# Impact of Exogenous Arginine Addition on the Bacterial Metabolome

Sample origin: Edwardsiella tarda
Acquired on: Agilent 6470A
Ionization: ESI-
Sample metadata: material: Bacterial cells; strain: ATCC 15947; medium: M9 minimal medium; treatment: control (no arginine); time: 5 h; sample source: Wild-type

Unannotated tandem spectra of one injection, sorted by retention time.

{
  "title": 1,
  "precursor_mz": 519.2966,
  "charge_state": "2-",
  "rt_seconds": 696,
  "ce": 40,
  "moz": [78.9578, 146.9601, 152.9947, 167.0100, 174.9552, 219.2218, 267.2326, 304.9134, 387.1615, 519.2953],
  "i": [46.0, 22.9, 31.4, 23.1, 34.7, 15.7, 100.0, 28.9, 21.3, 16.5]
}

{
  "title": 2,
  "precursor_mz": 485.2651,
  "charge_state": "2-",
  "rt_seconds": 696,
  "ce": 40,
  "moz": [78.9580, 115.9194, 152.9945, 218.2178, 218.2445, 227.2011, 228.2048, 253.2166, 280.9113, 485.2663],
  "i": [21.3, 14.8, 70.1, 49.3, 37.2, 100.0, 11.2, 84.7, 12.9, 24.1]
}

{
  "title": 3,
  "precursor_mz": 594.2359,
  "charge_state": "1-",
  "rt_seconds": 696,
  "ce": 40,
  "moz": [78.9577, 115.9191, 146.9601, 152.9947, 164.9259, 174.9553, 279.2336, 298.0016, 390.8618, 548.2327],
  "i": [100.0, 33.4, 47.2, 63.7, 37.8, 59.6, 34.3, 45.0, 39.8, 55.4]
}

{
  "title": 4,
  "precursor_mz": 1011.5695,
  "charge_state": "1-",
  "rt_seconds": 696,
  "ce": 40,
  "moz": [78.9578, 96.9683, 152.9948, 174.9547, 253.2170, 267.2329, 546.2831, 560.2991, 1011.5706],
  "i": [75.3, 7.0, 100.0, 4.2, 30.2, 29.3, 18.2, 14.3, 32.6]
}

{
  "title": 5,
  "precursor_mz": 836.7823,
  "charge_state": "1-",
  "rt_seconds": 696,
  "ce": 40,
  "moz": [146.9601, 174.9552, 201.0651, 304.9131, 383.0103, 434.8736, 564.8318, 632.8209, 835.2408],
  "i": [47.8, 100.0, 3.7, 58.0, 5.1, 19.5, 35.1, 11.6, 4.0]
}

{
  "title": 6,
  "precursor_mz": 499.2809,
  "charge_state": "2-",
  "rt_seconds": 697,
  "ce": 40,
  "moz": [136.9314, 146.9603, 152.9945, 164.9263, 174.9550, 227.2014, 267.2330, 294.8849, 304.9138, 499.2820],
  "i": [24.2, 26.9, 25.1, 100.0, 67.9, 37.5, 39.0, 90.4, 48.1, 14.9]
}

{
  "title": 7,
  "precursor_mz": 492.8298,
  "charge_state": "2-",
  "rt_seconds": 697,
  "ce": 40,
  "moz": [78.9578, 152.9947, 164.9262, 174.9551, 227.2011, 228.2048, 267.2327, 268.2361, 288.9359, 295.2636],
  "i": [25.9, 64.9, 13.4, 11.9, 84.6, 9.1, 100.0, 11.8, 13.4, 14.6]
}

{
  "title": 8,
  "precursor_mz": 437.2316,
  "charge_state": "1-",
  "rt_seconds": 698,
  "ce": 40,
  "moz": [78.9579, 146.9601, 152.9948, 164.9263, 174.9552, 267.2328, 268.2366, 269.2117, 269.2417, 306.9159],
  "i": [86.1, 62.0, 89.9, 42.6, 74.9, 55.8, 37.4, 44.4, 100.0, 34.2]
}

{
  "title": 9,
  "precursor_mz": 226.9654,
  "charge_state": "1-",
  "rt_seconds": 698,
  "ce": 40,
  "moz": [70.9976, 86.9925, 102.9874, 114.9873, 130.9824, 131.9838, 158.9776, 159.9789, 162.9973, 222.8982],
  "i": [7.9, 11.8, 15.0, 21.1, 86.9, 3.5, 100.0, 5.7, 3.7, 4.3]
}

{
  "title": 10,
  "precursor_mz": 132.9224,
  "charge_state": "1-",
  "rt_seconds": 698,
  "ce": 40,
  "moz": [100.9323, 115.9195, 116.9195, 117.9171, 132.9222],
  "i": [5.2, 100.0, 10.0, 5.4, 10.7]
}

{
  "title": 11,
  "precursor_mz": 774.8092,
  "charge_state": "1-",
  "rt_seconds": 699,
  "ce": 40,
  "moz": [146.9599, 174.9552, 258.7488, 304.9136, 434.8714, 502.8612, 574.0742],
  "i": [41.2, 100.0, 3.3, 64.1, 48.4, 18.4, 3.1]
}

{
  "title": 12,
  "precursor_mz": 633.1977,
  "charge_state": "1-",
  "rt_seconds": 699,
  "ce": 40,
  "moz": [78.9578, 118.9652, 146.9600, 164.9262, 174.9552, 304.9135, 434.8715, 519.2042, 564.8325],
  "i": [4.3, 4.5, 52.7, 3.1, 100.0, 54.0, 37.4, 5.0, 11.3]
}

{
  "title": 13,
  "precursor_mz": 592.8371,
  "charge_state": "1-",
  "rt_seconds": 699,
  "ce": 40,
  "moz": [78.9578, 146.9600, 152.9947, 174.9553, 279.2326, 280.2370, 304.9135, 320.8856, 415.2277, 524.3107],
  "i": [31.4, 22.0, 58.7, 44.6, 100.0, 17.5, 14.9, 7.4, 11.8, 5.1]
}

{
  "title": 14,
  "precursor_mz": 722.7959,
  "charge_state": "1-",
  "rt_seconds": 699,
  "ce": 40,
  "moz": [55.0479, 78.9578, 83.8820, 146.9601, 149.8737, 174.9549, 304.9132, 434.8684, 549.3962],
  "i": [8.3, 9.7, 7.9, 49.2, 8.1, 100.0, 71.8, 19.4, 8.7]
}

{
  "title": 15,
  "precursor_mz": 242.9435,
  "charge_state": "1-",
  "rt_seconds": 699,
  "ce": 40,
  "moz": [118.9650, 146.9601, 174.9553],
  "i": [17.0, 74.3, 100.0]
}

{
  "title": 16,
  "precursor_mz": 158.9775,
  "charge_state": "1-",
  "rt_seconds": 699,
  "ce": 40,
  "moz": [70.9977, 86.9925, 99.9245, 102.9875, 114.9873, 115.9194, 130.9825, 131.9832, 158.9773],
  "i": [8.8, 15.7, 7.9, 37.0, 8.0, 4.8, 100.0, 4.5, 6.5]
}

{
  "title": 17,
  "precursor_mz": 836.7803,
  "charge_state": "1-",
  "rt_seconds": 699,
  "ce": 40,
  "moz": [85.0554, 98.8842, 118.9650, 146.9599, 174.9550, 218.0276, 218.0541, 304.9139, 434.8697, 564.8289],
  "i": [4.4, 4.2, 6.0, 46.1, 100.0, 37.1, 10.2, 57.3, 24.0, 38.9]
}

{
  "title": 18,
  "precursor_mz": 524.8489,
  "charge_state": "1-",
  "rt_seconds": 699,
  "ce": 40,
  "moz": [78.9578, 146.9600, 152.9948, 174.9552, 218.0094, 218.0486, 295.2632, 296.2672, 304.9140, 320.8862],
  "i": [38.0, 39.8, 41.1, 79.9, 11.9, 8.4, 31.5, 100.0, 26.7, 21.1]
}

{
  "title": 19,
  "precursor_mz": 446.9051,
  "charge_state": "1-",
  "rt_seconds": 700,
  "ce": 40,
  "moz": [118.9653, 146.9601, 174.9551, 220.2819, 242.9428, 310.9303],
  "i": [4.0, 51.0, 100.0, 4.1, 42.6, 6.5]
}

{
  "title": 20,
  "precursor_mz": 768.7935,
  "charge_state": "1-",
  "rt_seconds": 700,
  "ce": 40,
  "moz": [78.9580, 118.9647, 146.9600, 174.9552, 218.1751, 218.2025, 276.9204, 304.9136, 434.8720, 564.8302],
  "i": [3.9, 6.2, 54.4, 100.0, 13.5, 12.7, 3.5, 58.9, 24.1, 37.2]
}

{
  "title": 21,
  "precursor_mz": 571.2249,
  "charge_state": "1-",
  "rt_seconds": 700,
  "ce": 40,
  "moz": [118.9650, 146.9600, 174.9552, 267.2336, 304.9137, 434.8716],
  "i": [4.2, 55.9, 100.0, 4.7, 60.7, 55.1]
}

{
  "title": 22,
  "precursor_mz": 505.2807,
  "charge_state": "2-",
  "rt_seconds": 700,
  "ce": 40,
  "moz": [78.9577, 146.9600, 152.9947, 174.9550, 253.2170, 267.2327, 268.2358, 505.2793, 743.3295, 757.3466],
  "i": [24.9, 8.4, 53.0, 15.6, 95.8, 100.0, 9.7, 40.8, 13.1, 12.5]
}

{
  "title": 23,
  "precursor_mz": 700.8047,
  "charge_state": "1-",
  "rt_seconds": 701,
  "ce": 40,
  "moz": [78.9577, 118.9650, 146.9600, 174.9551, 304.9137, 434.8717, 564.8284],
  "i": [3.3, 4.5, 47.0, 100.0, 51.4, 32.0, 26.0]
}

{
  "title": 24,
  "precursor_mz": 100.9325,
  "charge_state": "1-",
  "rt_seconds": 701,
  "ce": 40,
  "moz": [57.0304, 83.9294, 85.9996, 100.9324],
  "i": [0.6, 1.1, 3.2, 100.0]
}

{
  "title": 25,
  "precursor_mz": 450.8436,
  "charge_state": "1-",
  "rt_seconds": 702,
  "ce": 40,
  "moz": [78.9578, 146.9600, 152.9950, 174.9551, 196.0376, 253.2171, 254.2216, 281.2491, 282.2514, 304.9135],
  "i": [19.9, 22.5, 6.1, 33.4, 4.6, 100.0, 10.1, 6.7, 19.6, 31.8]
}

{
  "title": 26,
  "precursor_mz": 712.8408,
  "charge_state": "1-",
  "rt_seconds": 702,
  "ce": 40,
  "moz": [146.9599, 163.1396, 174.9552, 210.0882, 224.7901, 248.2422, 304.9140, 372.9020, 440.8909],
  "i": [47.3, 5.9, 100.0, 5.7, 6.4, 5.9, 80.1, 30.0, 20.9]
}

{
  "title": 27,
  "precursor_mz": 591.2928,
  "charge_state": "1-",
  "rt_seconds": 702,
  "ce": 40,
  "moz": [78.9579, 146.9605, 152.9946, 174.9550, 219.7963, 227.0344, 279.2334, 295.2640, 304.9145, 523.3034],
  "i": [26.4, 19.9, 39.3, 32.6, 27.2, 6.2, 16.9, 100.0, 18.5, 73.8]
}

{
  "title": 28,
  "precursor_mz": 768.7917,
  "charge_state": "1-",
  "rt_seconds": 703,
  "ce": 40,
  "moz": [78.9577, 118.9654, 126.9851, 146.9600, 174.9551, 218.2437, 218.2696, 304.9133, 434.8721, 564.8301],
  "i": [4.5, 4.2, 3.4, 47.8, 100.0, 24.1, 4.3, 48.2, 27.4, 38.6]
}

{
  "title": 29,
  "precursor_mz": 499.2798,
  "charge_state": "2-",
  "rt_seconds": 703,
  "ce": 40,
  "moz": [136.9307, 146.9597, 152.9947, 164.9260, 174.9550, 227.2008, 267.2326, 294.8841, 304.9134, 499.2816],
  "i": [30.9, 36.8, 68.0, 100.0, 70.2, 76.3, 71.9, 98.8, 68.2, 46.5]
}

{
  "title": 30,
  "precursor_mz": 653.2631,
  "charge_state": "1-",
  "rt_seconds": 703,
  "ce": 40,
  "moz": [78.9576, 136.9310, 146.9601, 164.9260, 174.9556, 180.9218, 236.9483, 254.9568, 304.9143, 328.9957],
  "i": [44.2, 27.7, 31.0, 22.5, 45.3, 40.0, 17.4, 17.1, 23.9, 100.0]
}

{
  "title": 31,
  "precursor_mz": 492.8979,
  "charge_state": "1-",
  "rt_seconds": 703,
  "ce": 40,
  "moz": [78.9578, 152.9948, 164.9265, 174.9552, 227.2012, 228.2048, 267.2328, 268.2367, 294.8849, 295.2646],
  "i": [38.3, 65.1, 13.1, 10.5, 83.4, 11.5, 100.0, 15.1, 10.1, 12.3]
}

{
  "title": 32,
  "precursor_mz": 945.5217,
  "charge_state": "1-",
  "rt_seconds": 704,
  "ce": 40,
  "moz": [78.9577, 96.9684, 146.9601, 152.9948, 174.9549, 227.2010, 520.2650, 563.3145, 945.5187],
  "i": [66.5, 6.0, 5.2, 100.0, 8.0, 51.4, 28.4, 3.5, 30.6]
}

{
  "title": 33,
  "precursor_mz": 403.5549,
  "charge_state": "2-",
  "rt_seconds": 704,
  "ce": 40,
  "moz": [78.9578, 96.9681, 134.0459, 152.9948, 158.9246, 174.9551, 267.2327, 268.2361, 403.5556, 728.1525],
  "i": [91.0, 8.0, 31.4, 14.3, 12.2, 6.9, 100.0, 7.3, 12.0, 6.1]
}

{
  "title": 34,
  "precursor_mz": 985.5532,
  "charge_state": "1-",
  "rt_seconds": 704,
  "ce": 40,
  "moz": [78.9578, 96.9682, 152.9948, 227.2010, 267.2328, 520.2672, 560.3002, 985.5543],
  "i": [72.9, 7.1, 100.0, 26.4, 24.3, 18.1, 15.6, 31.7]
}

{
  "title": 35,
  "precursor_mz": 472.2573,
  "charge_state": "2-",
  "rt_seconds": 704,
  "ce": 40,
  "moz": [78.9578, 152.9949, 220.6158, 227.1752, 227.2010, 228.2049, 367.1537, 472.2570, 563.3139, 717.3160],
  "i": [10.9, 25.0, 9.5, 4.1, 100.0, 8.9, 4.2, 18.0, 5.9, 13.1]
}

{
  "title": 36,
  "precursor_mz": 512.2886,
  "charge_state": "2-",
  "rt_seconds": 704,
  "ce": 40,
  "moz": [78.9577, 152.9947, 174.9551, 253.2172, 267.2327, 268.2370, 308.9059, 512.2879, 603.3458, 757.3455],
  "i": [15.9, 39.5, 4.6, 28.0, 100.0, 7.7, 5.4, 33.4, 4.9, 11.3]
}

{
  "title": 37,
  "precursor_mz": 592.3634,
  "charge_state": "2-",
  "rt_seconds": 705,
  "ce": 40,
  "moz": [146.9600, 152.9948, 174.9552, 217.5775, 279.2327, 280.2370, 295.2632, 296.2672, 304.9132, 524.3062],
  "i": [20.0, 64.6, 56.0, 23.0, 100.0, 13.9, 19.0, 39.3, 17.5, 61.0]
}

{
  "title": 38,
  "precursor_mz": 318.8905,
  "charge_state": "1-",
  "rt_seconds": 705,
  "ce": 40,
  "moz": [100.9519, 118.8981, 118.9648, 136.8935, 146.9600, 163.0444, 174.9550, 214.9932, 238.8733, 278.9840],
  "i": [12.7, 12.2, 13.0, 5.6, 58.1, 5.6, 100.0, 6.5, 6.3, 6.8]
}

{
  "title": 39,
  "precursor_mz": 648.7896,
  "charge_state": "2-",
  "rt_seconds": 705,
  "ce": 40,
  "moz": [146.9599, 152.9947, 164.9257, 171.0053, 174.9550, 218.9188, 267.2325, 304.9137, 397.1906, 434.8713],
  "i": [47.1, 92.4, 14.4, 46.1, 100.0, 24.1, 13.5, 51.7, 19.8, 55.1]
}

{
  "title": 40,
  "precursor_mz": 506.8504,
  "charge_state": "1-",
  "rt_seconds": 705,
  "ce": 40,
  "moz": [78.9578, 146.9599, 152.9946, 174.9555, 253.2171, 254.2210, 255.2329, 267.2326, 268.2367, 308.9062],
  "i": [52.2, 30.5, 75.4, 50.4, 38.2, 24.3, 48.3, 100.0, 29.7, 22.5]
}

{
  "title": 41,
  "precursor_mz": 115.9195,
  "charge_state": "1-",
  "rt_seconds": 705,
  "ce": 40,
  "moz": [99.9245, 100.9245, 115.9197],
  "i": [29.4, 1.4, 100.0]
}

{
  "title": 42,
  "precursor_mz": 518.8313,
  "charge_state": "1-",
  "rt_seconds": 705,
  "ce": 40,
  "moz": [78.9577, 146.9600, 152.9949, 167.0102, 174.9551, 253.2170, 267.2325, 304.9138, 387.1633, 450.2661],
  "i": [40.0, 73.3, 21.2, 19.9, 100.0, 22.0, 36.6, 80.8, 10.9, 12.6]
}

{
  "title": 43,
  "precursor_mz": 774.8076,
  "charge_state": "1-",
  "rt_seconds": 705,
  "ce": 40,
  "moz": [146.9598, 152.9953, 172.8557, 174.9552, 230.0405, 304.9127, 385.1975, 434.8725, 502.8610, 603.0512],
  "i": [51.8, 6.4, 6.0, 100.0, 5.6, 58.3, 5.6, 52.1, 19.0, 6.9]
}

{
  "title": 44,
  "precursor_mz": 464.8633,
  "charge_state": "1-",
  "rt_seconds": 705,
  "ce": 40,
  "moz": [78.9578, 140.0108, 196.0372, 267.2328, 268.2361, 296.2664],
  "i": [11.9, 4.0, 6.0, 100.0, 12.0, 4.4]
}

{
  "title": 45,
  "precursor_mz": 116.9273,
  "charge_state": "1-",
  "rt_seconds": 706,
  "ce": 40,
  "moz": [99.9245, 100.9247, 116.9277],
  "i": [18.5, 3.7, 100.0]
}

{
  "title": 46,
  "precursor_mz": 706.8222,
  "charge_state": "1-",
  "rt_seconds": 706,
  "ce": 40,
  "moz": [118.9650, 146.9601, 174.9552, 217.8345, 304.9137, 434.8712, 502.8587],
  "i": [4.5, 49.0, 100.0, 25.1, 54.2, 66.7, 12.2]
}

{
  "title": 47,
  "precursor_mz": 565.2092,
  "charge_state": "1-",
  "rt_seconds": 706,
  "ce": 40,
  "moz": [78.9577, 146.9601, 164.9263, 174.9551, 218.9908, 268.9742, 304.9136, 387.1599, 434.8705, 519.2029],
  "i": [18.2, 62.6, 11.8, 100.0, 11.5, 11.6, 76.0, 9.8, 30.4, 22.1]
}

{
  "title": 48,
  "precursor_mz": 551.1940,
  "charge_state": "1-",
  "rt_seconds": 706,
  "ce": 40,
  "moz": [78.9577, 146.9605, 148.9559, 164.9260, 167.0109, 174.9553, 267.2336, 278.9141, 346.9022, 505.1915],
  "i": [53.7, 35.2, 43.0, 34.9, 22.8, 55.2, 23.6, 100.0, 40.3, 39.7]
}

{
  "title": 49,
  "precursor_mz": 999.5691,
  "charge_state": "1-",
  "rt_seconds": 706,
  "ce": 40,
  "moz": [78.9578, 96.9685, 146.9602, 152.9948, 174.9553, 224.7786, 227.2010, 267.2328, 304.9123, 967.5440],
  "i": [100.0, 12.9, 11.8, 97.5, 12.0, 6.0, 29.5, 34.3, 6.4, 47.3]
}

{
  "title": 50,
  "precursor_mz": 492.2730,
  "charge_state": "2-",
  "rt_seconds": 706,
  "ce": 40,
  "moz": [78.9577, 152.9948, 164.9263, 196.0366, 227.2010, 267.2327, 295.2638, 492.2711, 717.3140, 757.3480],
  "i": [27.3, 57.7, 10.2, 7.7, 85.7, 100.0, 14.5, 80.9, 8.2, 8.1]
}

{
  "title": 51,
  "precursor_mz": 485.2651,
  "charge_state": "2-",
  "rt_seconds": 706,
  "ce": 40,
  "moz": [78.9578, 152.9946, 174.9547, 227.2013, 253.2164, 254.2218, 438.8549, 485.2699, 717.3112, 743.3275],
  "i": [28.0, 58.4, 8.2, 100.0, 90.0, 8.6, 9.0, 18.9, 17.1, 9.4]
}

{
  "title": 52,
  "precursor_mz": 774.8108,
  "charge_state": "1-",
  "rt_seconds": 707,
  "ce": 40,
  "moz": [98.9527, 133.9482, 146.9599, 174.9552, 218.0549, 218.0823, 304.9131, 347.1632, 434.8703, 502.8616],
  "i": [6.5, 6.6, 41.9, 100.0, 32.8, 34.0, 66.2, 6.2, 57.0, 26.8]
}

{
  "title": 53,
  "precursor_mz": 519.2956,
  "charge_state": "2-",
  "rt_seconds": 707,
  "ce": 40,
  "moz": [78.9578, 146.9599, 152.9947, 164.9259, 167.0104, 174.9552, 267.2328, 304.9136, 387.1623, 519.2946],
  "i": [36.7, 58.4, 22.1, 10.7, 23.9, 100.0, 63.4, 92.5, 19.8, 15.2]
}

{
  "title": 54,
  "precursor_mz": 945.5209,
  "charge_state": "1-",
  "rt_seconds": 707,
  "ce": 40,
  "moz": [78.9578, 96.9680, 146.9604, 152.9946, 174.9548, 227.2009, 520.2668, 945.5234],
  "i": [64.2, 8.2, 4.3, 100.0, 3.6, 51.2, 28.8, 26.1]
}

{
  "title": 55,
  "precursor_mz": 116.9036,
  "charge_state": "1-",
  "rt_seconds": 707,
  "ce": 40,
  "moz": [99.9246, 100.9246],
  "i": [100.0, 20.4]
}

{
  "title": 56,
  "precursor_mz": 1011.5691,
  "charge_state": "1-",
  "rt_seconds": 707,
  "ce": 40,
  "moz": [78.9578, 96.9684, 152.9949, 253.2172, 267.2328, 546.2840, 560.3000, 1011.5718],
  "i": [70.8, 5.8, 100.0, 25.6, 28.3, 17.6, 14.1, 32.1]
}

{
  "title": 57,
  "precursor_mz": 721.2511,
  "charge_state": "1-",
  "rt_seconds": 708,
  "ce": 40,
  "moz": [78.9578, 136.9310, 146.9601, 162.9465, 164.9265, 174.9547, 180.9204, 236.9489, 304.9349, 378.9700],
  "i": [92.1, 40.0, 52.1, 26.4, 31.0, 73.6, 50.7, 100.0, 62.6, 41.4]
}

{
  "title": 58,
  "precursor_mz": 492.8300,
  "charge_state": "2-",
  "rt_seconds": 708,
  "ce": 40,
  "moz": [78.9578, 152.9947, 164.9261, 174.9551, 218.2943, 227.2011, 267.2328, 268.2361, 288.9362, 295.2638],
  "i": [25.4, 57.5, 13.5, 9.1, 8.3, 77.1, 100.0, 11.0, 7.8, 10.9]
}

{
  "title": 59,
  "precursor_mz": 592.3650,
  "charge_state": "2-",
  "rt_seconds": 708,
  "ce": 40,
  "moz": [146.9599, 152.9947, 174.9551, 218.4081, 279.2324, 280.2370, 295.2644, 296.2668, 304.9128, 524.3067],
  "i": [22.3, 83.1, 63.4, 27.0, 93.7, 9.6, 40.2, 92.7, 18.0, 100.0]
}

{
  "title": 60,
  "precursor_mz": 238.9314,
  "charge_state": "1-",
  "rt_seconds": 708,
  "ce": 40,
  "moz": [74.9895, 91.0207, 102.9554, 116.9271, 178.9035, 192.8485, 223.0276, 224.0280],
  "i": [6.8, 6.3, 34.0, 4.2, 4.3, 6.3, 100.0, 5.1]
}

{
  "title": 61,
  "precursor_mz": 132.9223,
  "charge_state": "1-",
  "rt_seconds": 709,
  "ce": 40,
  "moz": [100.9322, 115.9195, 116.9194, 117.9170, 132.9223],
  "i": [4.3, 100.0, 11.1, 4.5, 11.4]
}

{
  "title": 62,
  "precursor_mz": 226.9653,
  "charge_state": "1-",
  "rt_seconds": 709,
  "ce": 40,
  "moz": [70.9978, 86.9925, 102.9873, 114.9873, 130.9823, 142.9917, 150.9143, 158.9775, 159.9792, 219.0805],
  "i": [7.8, 12.6, 18.2, 19.2, 87.5, 6.4, 5.8, 100.0, 5.9, 12.9]
}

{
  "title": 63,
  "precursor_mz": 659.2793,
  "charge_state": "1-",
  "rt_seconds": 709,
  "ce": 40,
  "moz": [78.9581, 146.9605, 152.9950, 174.9551, 278.9127, 295.2636, 304.9139, 308.9052, 519.4505, 523.3039],
  "i": [27.6, 22.7, 34.8, 41.9, 10.0, 100.0, 23.1, 10.4, 7.9, 69.8]
}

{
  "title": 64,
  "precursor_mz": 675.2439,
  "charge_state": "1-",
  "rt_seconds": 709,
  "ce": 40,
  "moz": [78.9577, 136.9310, 164.9262, 174.9546, 180.9212, 219.2241, 236.9478, 278.9143, 304.9373, 538.8306],
  "i": [78.4, 46.5, 41.4, 40.2, 69.0, 63.8, 100.0, 51.9, 67.5, 53.9]
}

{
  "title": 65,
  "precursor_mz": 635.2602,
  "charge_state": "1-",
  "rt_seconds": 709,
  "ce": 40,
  "moz": [78.9578, 146.9599, 152.9947, 164.9264, 171.0055, 174.9553, 294.8850, 304.9132, 407.2222, 635.2617],
  "i": [100.0, 41.7, 63.9, 14.6, 32.9, 60.4, 7.3, 26.4, 17.3, 21.2]
}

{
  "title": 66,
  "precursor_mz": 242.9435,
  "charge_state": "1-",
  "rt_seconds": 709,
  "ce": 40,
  "moz": [118.9650, 146.9601, 174.9553],
  "i": [16.8, 74.0, 100.0]
}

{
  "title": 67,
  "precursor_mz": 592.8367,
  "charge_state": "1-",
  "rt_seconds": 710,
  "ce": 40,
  "moz": [78.9578, 146.9601, 152.9949, 174.9551, 218.0793, 279.2327, 295.2640, 296.2674, 304.9137, 524.3073],
  "i": [47.8, 25.8, 71.7, 51.7, 28.3, 100.0, 27.3, 57.8, 21.6, 64.4]
}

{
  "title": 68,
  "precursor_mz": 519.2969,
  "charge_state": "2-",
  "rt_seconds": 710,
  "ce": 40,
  "moz": [78.9579, 110.9842, 146.9601, 152.9949, 167.0104, 174.9552, 217.5839, 267.2329, 304.9138, 387.1620],
  "i": [32.1, 11.5, 54.0, 17.2, 23.1, 100.0, 30.0, 44.2, 87.1, 21.9]
}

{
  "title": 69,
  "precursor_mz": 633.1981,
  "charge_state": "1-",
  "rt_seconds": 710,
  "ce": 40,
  "moz": [78.9577, 118.9652, 146.9601, 167.0108, 174.9552, 304.9138, 434.8720, 496.8645, 519.2029, 564.8292],
  "i": [6.1, 5.4, 50.1, 5.5, 100.0, 62.3, 39.5, 5.8, 8.5, 10.6]
}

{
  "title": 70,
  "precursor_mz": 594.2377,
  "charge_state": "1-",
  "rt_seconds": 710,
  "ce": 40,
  "moz": [78.9577, 146.9602, 152.9951, 164.9259, 174.9554, 298.0006, 304.9136, 321.9006, 390.8603, 548.2353],
  "i": [79.7, 43.6, 50.1, 27.0, 100.0, 25.7, 29.3, 19.2, 27.1, 51.1]
}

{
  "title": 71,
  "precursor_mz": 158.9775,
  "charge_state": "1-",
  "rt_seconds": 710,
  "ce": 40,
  "moz": [70.9977, 86.9926, 99.9246, 102.9875, 114.9876, 115.9197, 130.9826, 131.9835, 158.9775],
  "i": [7.9, 15.6, 9.6, 37.1, 8.8, 4.2, 100.0, 5.1, 6.9]
}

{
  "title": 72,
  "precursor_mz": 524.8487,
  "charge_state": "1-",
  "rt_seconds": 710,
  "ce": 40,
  "moz": [78.9578, 146.9601, 152.9948, 153.9982, 174.9552, 227.0319, 295.2639, 296.2674, 297.2702],
  "i": [22.0, 5.6, 37.1, 5.5, 10.0, 3.9, 36.6, 100.0, 5.8]
}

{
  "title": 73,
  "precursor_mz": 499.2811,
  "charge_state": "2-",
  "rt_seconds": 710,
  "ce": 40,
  "moz": [78.9580, 152.9949, 164.9264, 174.9553, 218.9497, 227.2013, 267.2334, 294.8847, 304.9131, 499.2799],
  "i": [39.7, 67.9, 70.5, 54.4, 44.3, 100.0, 82.7, 74.4, 53.9, 47.6]
}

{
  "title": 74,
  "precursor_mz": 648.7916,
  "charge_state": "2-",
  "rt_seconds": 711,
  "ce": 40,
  "moz": [146.9599, 152.9947, 164.9264, 171.0055, 174.9550, 218.6407, 267.2330, 304.9134, 397.1906, 434.8715],
  "i": [40.4, 82.9, 9.2, 47.2, 100.0, 29.5, 15.2, 47.1, 9.3, 39.1]
}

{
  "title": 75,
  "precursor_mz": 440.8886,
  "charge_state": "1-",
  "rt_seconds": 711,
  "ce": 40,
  "moz": [118.9650, 146.9600, 174.9552, 304.9137],
  "i": [5.7, 65.5, 100.0, 90.3]
}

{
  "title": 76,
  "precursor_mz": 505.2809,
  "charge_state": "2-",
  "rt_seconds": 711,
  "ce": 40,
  "moz": [78.9577, 146.9601, 152.9947, 164.9260, 174.9552, 253.2170, 267.2327, 304.9128, 505.2828, 743.3292],
  "i": [30.6, 13.2, 52.2, 11.2, 28.0, 96.0, 100.0, 10.8, 38.7, 11.2]
}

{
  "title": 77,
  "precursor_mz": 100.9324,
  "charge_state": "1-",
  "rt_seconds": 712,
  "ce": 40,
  "moz": [52.0198, 68.9967, 85.9995, 100.9324],
  "i": [0.7, 0.8, 6.8, 100.0]
}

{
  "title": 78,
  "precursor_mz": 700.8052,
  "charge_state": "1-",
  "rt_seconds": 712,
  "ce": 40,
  "moz": [78.9578, 118.9651, 146.9599, 174.9552, 304.9129, 434.8704, 564.8312, 587.1907],
  "i": [4.3, 6.6, 51.0, 100.0, 47.6, 24.9, 20.4, 3.2]
}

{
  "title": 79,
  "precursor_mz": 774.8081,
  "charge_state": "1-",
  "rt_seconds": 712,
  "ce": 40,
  "moz": [64.9852, 78.9577, 146.9598, 174.9552, 304.9123, 430.0040, 434.8705, 502.8552, 590.0187],
  "i": [7.2, 8.1, 60.2, 100.0, 63.7, 8.0, 56.0, 17.8, 8.7]
}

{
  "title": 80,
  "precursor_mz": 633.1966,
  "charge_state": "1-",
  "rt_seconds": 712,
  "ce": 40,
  "moz": [78.9580, 118.9650, 146.9601, 164.9267, 174.9552, 304.9137, 434.8714, 519.2042, 564.8306],
  "i": [5.5, 5.3, 52.1, 3.3, 100.0, 54.5, 35.3, 4.0, 9.9]
}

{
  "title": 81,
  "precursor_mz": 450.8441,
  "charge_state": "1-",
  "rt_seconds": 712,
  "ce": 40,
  "moz": [78.9579, 118.9653, 146.9600, 152.9948, 174.9553, 218.2206, 253.2171, 254.2199, 282.2523, 304.9138],
  "i": [17.8, 9.8, 64.9, 6.9, 78.8, 18.8, 100.0, 10.3, 15.8, 71.6]
}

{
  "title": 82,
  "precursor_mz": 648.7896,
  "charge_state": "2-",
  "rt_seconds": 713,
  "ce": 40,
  "moz": [146.9600, 152.9947, 171.0052, 174.9551, 218.2672, 218.2943, 267.2325, 304.9135, 421.2365, 434.8715],
  "i": [37.7, 100.0, 55.4, 72.7, 16.0, 10.7, 14.1, 41.2, 12.3, 41.1]
}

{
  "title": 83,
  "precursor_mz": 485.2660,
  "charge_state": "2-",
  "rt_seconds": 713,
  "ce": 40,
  "moz": [78.9578, 152.9947, 218.2493, 218.2891, 224.7891, 227.2009, 253.2161, 485.2643, 639.0452, 717.3209],
  "i": [39.9, 53.9, 35.8, 26.2, 19.7, 100.0, 92.5, 16.8, 18.4, 17.1]
}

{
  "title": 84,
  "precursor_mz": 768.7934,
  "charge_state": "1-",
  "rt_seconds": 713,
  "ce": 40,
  "moz": [68.9178, 115.9191, 146.9599, 174.9550, 304.9139, 308.7292, 386.3912, 434.8721, 564.8307, 572.8177],
  "i": [4.5, 5.4, 54.6, 100.0, 52.7, 4.6, 5.4, 26.0, 38.4, 5.8]
}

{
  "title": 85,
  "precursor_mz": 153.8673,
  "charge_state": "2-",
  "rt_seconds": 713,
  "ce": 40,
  "moz": [66.9935, 82.0286, 108.9873, 110.9830, 112.0389, 126.9024, 140.0098, 153.8674, 166.3256, 224.7771],
  "i": [9.0, 20.7, 4.6, 40.4, 21.3, 35.0, 7.0, 100.0, 4.0, 5.7]
}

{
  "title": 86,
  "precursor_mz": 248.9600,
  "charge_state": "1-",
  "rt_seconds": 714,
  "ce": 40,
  "moz": [92.9189, 112.9843, 115.9191, 116.9272, 118.9255, 136.9086, 180.8986, 218.7493, 228.9889],
  "i": [6.5, 100.0, 9.2, 3.1, 3.7, 7.8, 3.7, 11.7, 5.8]
}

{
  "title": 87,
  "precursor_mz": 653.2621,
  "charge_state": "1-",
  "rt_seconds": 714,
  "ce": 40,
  "moz": [78.9577, 136.9308, 146.9596, 164.9259, 174.9550, 180.9208, 236.9473, 254.9589, 304.9139, 328.9956],
  "i": [39.3, 36.0, 23.4, 28.8, 54.0, 42.0, 13.6, 15.9, 35.2, 100.0]
}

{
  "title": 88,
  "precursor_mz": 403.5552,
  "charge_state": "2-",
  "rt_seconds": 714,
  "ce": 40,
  "moz": [78.9577, 130.9432, 134.0457, 146.9599, 152.9951, 174.9554, 200.8803, 220.6543, 267.2325, 403.5579],
  "i": [70.2, 9.4, 26.8, 9.6, 17.2, 13.0, 7.9, 16.6, 100.0, 10.0]
}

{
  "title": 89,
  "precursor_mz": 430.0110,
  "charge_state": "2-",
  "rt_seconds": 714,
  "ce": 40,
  "moz": [78.9577, 136.9308, 146.9591, 164.9262, 174.9542, 219.2093, 294.8839, 304.9142, 430.0091, 505.8380],
  "i": [100.0, 13.5, 9.2, 38.4, 22.3, 30.7, 26.0, 12.4, 5.1, 5.4]
}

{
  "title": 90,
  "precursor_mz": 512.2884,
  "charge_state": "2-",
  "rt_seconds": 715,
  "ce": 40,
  "moz": [78.9577, 152.9947, 174.9557, 219.4487, 253.2167, 267.2327, 268.2364, 512.2896, 603.3430, 757.3441],
  "i": [21.2, 46.4, 8.4, 14.3, 24.1, 100.0, 7.3, 39.8, 6.2, 12.8]
}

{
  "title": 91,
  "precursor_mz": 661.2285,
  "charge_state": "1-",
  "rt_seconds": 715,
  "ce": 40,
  "moz": [78.9577, 146.9600, 164.9260, 167.0108, 174.9553, 268.9741, 296.9685, 415.1943, 425.2216, 547.2370],
  "i": [66.6, 65.6, 38.6, 56.7, 100.0, 27.7, 26.0, 34.9, 21.3, 74.1]
}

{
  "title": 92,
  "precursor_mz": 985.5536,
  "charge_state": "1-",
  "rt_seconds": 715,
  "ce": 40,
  "moz": [78.9578, 96.9682, 152.9947, 227.2011, 267.2323, 520.2664, 560.2988, 985.5532],
  "i": [73.3, 5.4, 100.0, 26.2, 18.1, 16.5, 10.8, 25.6]
}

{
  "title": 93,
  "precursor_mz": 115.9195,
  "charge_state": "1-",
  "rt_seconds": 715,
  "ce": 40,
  "moz": [99.9246, 100.9245, 115.9197],
  "i": [38.1, 1.3, 100.0]
}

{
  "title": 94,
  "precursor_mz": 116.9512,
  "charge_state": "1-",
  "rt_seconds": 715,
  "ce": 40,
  "moz": [99.9246, 100.9246, 116.9528],
  "i": [100.0, 16.2, 6.9]
}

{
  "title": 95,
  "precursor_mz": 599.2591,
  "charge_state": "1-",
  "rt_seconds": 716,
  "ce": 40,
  "moz": [78.9577, 112.9844, 146.9598, 152.9947, 174.9550, 279.2321, 283.2644, 295.2639, 463.2820, 531.2697],
  "i": [33.4, 10.6, 14.9, 20.7, 19.1, 13.2, 19.3, 100.0, 37.3, 17.2]
}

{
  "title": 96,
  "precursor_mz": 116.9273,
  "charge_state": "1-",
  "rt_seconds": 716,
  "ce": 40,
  "moz": [99.9246, 100.9247, 116.9277],
  "i": [17.9, 3.0, 100.0]
}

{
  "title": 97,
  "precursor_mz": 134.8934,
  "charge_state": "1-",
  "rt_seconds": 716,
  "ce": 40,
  "moz": [99.9245, 117.9172, 134.8937],
  "i": [4.6, 2.1, 100.0]
}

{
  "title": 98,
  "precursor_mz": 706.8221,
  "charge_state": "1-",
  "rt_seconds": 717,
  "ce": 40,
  "moz": [78.9580, 146.9602, 164.9268, 174.9551, 217.8333, 294.8824, 304.9122, 434.8708, 434.9258, 502.8573],
  "i": [7.7, 45.4, 7.4, 100.0, 62.6, 6.0, 47.8, 60.3, 5.5, 8.3]
}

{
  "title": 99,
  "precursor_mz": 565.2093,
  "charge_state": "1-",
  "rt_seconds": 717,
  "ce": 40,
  "moz": [78.9577, 146.9600, 164.9257, 167.0104, 174.9550, 218.1692, 304.9138, 387.1620, 434.8714, 519.2047],
  "i": [26.4, 61.5, 12.8, 9.4, 100.0, 22.4, 73.7, 8.0, 25.1, 11.8]
}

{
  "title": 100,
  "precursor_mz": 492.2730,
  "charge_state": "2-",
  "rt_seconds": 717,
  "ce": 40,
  "moz": [78.9577, 152.9945, 164.9261, 174.9554, 220.4060, 227.2011, 267.2325, 294.8848, 295.2644, 424.8412],
  "i": [29.4, 37.1, 81.6, 21.6, 27.3, 72.7, 100.0, 45.8, 51.8, 33.7]
}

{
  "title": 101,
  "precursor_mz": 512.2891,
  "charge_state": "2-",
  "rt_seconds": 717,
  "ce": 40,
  "moz": [78.9577, 110.9744, 146.9602, 152.9948, 174.9552, 218.5591, 240.9340, 253.2172, 267.2326, 512.2867],
  "i": [25.4, 14.6, 9.2, 46.0, 16.7, 49.1, 12.7, 19.2, 100.0, 49.5]
}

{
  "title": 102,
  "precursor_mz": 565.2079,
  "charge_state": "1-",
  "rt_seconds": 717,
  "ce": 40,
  "moz": [78.9577, 110.9743, 136.9309, 146.9601, 164.9263, 174.9551, 217.8118, 304.9138, 434.8710, 519.2028],
  "i": [20.4, 10.8, 7.3, 60.2, 14.6, 100.0, 10.9, 67.7, 25.7, 13.1]
}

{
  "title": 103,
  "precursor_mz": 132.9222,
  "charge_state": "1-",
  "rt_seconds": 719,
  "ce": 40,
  "moz": [100.9323, 115.9196, 116.9196, 117.9172, 132.9223],
  "i": [4.8, 100.0, 10.9, 5.5, 10.9]
}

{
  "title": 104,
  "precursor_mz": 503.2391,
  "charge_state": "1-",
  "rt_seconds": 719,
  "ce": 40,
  "moz": [110.9747, 118.9652, 146.9601, 174.9552, 267.2336, 304.9139, 434.8716, 435.2525],
  "i": [5.5, 8.1, 60.0, 100.0, 20.3, 77.0, 26.4, 10.5]
}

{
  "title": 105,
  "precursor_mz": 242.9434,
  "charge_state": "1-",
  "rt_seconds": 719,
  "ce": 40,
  "moz": [112.9703, 118.9650, 146.9602, 174.9553],
  "i": [5.5, 16.9, 78.5, 100.0]
}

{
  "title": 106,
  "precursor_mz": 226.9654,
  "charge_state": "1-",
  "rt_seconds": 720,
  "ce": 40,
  "moz": [99.9245, 110.9746, 114.9874, 130.9825, 142.9913, 158.8909, 158.9776, 162.9979, 190.8522, 191.9183],
  "i": [30.1, 42.9, 19.5, 90.3, 20.4, 19.2, 100.0, 19.9, 23.7, 21.7]
}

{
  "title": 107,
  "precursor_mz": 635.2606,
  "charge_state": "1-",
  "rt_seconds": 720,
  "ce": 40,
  "moz": [78.9578, 146.9607, 152.9949, 164.9266, 171.0055, 174.9546, 253.2173, 304.9136, 407.2196, 635.2623],
  "i": [100.0, 8.3, 66.9, 7.2, 40.7, 14.6, 9.7, 9.2, 13.2, 27.8]
}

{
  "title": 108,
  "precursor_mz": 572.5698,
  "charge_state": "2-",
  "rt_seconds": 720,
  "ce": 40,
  "moz": [96.9682, 110.9744, 146.9601, 164.9261, 174.9552, 220.6299, 304.9140, 435.8757, 436.8748, 572.5697],
  "i": [16.3, 17.4, 29.3, 17.0, 47.2, 20.0, 18.2, 15.0, 17.8, 100.0]
}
